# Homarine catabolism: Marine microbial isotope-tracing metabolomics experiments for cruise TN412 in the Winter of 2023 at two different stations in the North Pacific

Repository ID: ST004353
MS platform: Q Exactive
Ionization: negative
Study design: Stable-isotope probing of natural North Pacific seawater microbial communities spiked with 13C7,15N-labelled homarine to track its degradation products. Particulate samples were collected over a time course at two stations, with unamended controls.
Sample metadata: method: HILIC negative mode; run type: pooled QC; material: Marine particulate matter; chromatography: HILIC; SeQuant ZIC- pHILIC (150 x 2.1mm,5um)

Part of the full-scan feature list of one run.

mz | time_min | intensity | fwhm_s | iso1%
149.035 | 21.50 | 9.3e4 | 6 | -
117.045 | 21.50 | 7.9e4 | 7 | -
162.078 | 21.50 | 7.7e4 | 7 | -
158.035 | 21.50 | 7.6e4 | 7 | -
61.036 | 21.50 | 7.5e4 | 42 | -
100.003 | 21.50 | 6.6e4 | 10 | -
61.008 | 21.50 | 4.8e4 | 17 | -
87.019 | 21.50 | 4.2e4 | 38 | -
127.014 | 21.50 | 4.1e4 | 5 | -
61.017 | 21.52 | 2.6e5 | 13 | -
72.992 | 21.52 | 6.1e4 | 6 | -
115.050 | 21.52 | 4.5e4 | 5 | -
139.937 | 21.52 | 4.3e4 | 13 | -
71.013 | 21.55 | 4.2e4 | 21 | -
135.982 | 21.57 | 4.9e4 | 13 | -
221.445 | 21.58 | 5.3e4 | 22 | -
310.898 | 21.58 | 4.8e4 | 8 | -
257.948 | 21.58 | 4.1e4 | 8 | -
157.011 | 21.58 | 4.0e4 | 8 | -
253.924 | 21.60 | 4.0e4 | 17 | -
283.630 | 21.63 | 3.7e4 | 20 | -
208.949 | 21.67 | 4.3e4 | 8 | -
261.913 | 21.67 | 4.2e4 | 7 | -
129.055 | 21.67 | 4.0e4 | 25 | -
311.398 | 21.71 | 4.8e4 | 6 | -
94.992 | 21.74 | 2.8e5 | 65 | -
214.081 | 21.74 | 1.6e5 | 49 | -
258.944 | 21.74 | 5.3e4 | 30 | -
61.009 | 21.74 | 4.3e4 | 13 | -
199.170 | 21.74 | 3.9e4 | 12 | -
80.964 | 21.75 | 4.0e5 | 219 | -
61.017 | 21.75 | 1.6e5 | 7 | -
186.933 | 21.75 | 4.9e4 | 34 | -
221.943 | 21.75 | 4.1e4 | 14 | -
120.019 | 21.77 | 1.3e5 | 7 | -
97.003 | 21.77 | 6.7e4 | 4 | -
127.014 | 21.77 | 5.6e4 | 8 | -
80.916 | 21.77 | 5.5e4 | 55 | -
212.132 | 21.77 | 4.2e4 | 21 | -
93.018 | 21.77 | 3.9e4 | 13 | -
98.035 | 21.78 | 1.2e5 | 5 | -
216.089 | 21.78 | 1.1e5 | 4 | -
107.037 | 21.78 | 6.8e4 | 7 | -
161.046 | 21.84 | 3.7e5 | 6 | -
94.029 | 21.84 | 2.9e5 | 6 | -
73.016 | 21.84 | 2.3e5 | 6 | -
165.077 | 21.84 | 1.7e5 | 5 | -
172.976 | 21.84 | 1.4e5 | 221 | -
151.062 | 21.84 | 1.4e5 | 13 | -
174.078 | 21.84 | 1.3e5 | 6 | -
177.041 | 21.84 | 1.1e5 | 14 | -
210.059 | 21.84 | 9.8e4 | 6 | -
109.941 | 21.84 | 9.1e4 | 52 | -
141.030 | 21.84 | 8.0e4 | 6 | -
207.088 | 21.84 | 7.5e4 | 19 | -
215.094 | 21.84 | 7.0e4 | 10 | -
116.034 | 21.84 | 6.1e4 | 15 | -
170.047 | 21.84 | 5.5e4 | 16 | -
135.038 | 21.84 | 5.5e4 | 15 | -
167.057 | 21.84 | 5.4e4 | 17 | -
255.923 | 21.86 | 5.5e4 | 7 | -
168.077 | 21.86 | 5.5e4 | 9 | -
311.897 | 21.86 | 4.3e4 | 24 | -
98.024 | 21.88 | 4.5e5 | 5 | -
97.040 | 21.88 | 4.5e5 | 5 | -
162.066 | 21.88 | 4.3e5 | 6 | -
171.067 | 21.88 | 4.0e5 | 13 | -
125.035 | 21.88 | 4.0e5 | 6 | -
147.067 | 21.88 | 3.8e5 | 12 | -
149.046 | 21.88 | 3.7e5 | 6 | -
69.008 | 21.88 | 3.2e5 | 6 | -
111.019 | 21.88 | 3.2e5 | 6 | -
189.078 | 21.88 | 3.1e5 | 6 | -
186.078 | 21.88 | 3.1e5 | 6 | -
138.066 | 21.88 | 3.1e5 | 6 | -
99.019 | 21.88 | 2.9e5 | 6 | -
152.046 | 21.88 | 2.9e5 | 6 | -
187.062 | 21.88 | 2.8e5 | 6 | -
96.008 | 21.88 | 2.7e5 | 5 | -
67.029 | 21.88 | 2.7e5 | 6 | -
140.046 | 21.88 | 2.7e5 | 6 | -
160.051 | 21.88 | 2.6e5 | 9 | -
116.024 | 21.88 | 2.6e5 | 13 | -
133.040 | 21.88 | 2.6e5 | 12 | -
177.078 | 21.88 | 2.5e5 | 6 | -
84.019 | 21.88 | 2.4e5 | 6 | -
150.030 | 21.88 | 2.4e5 | 5 | -
113.035 | 21.88 | 2.4e5 | 6 | -
164.046 | 21.88 | 2.4e5 | 11 | -
144.056 | 21.88 | 2.3e5 | 11 | -
89.013 | 21.88 | 2.3e5 | 9 | -
173.046 | 21.88 | 2.2e5 | 11 | -
172.062 | 21.88 | 2.2e5 | 9 | -
139.050 | 21.88 | 2.1e5 | 12 | -
134.071 | 21.88 | 2.1e5 | 5 | -
123.019 | 21.88 | 2.1e5 | 6 | -
138.030 | 21.88 | 2.0e5 | 5 | -
190.073 | 21.88 | 2.0e5 | 12 | -
146.071 | 21.88 | 2.0e5 | 13 | -
114.019 | 21.88 | 1.9e5 | 6 | -
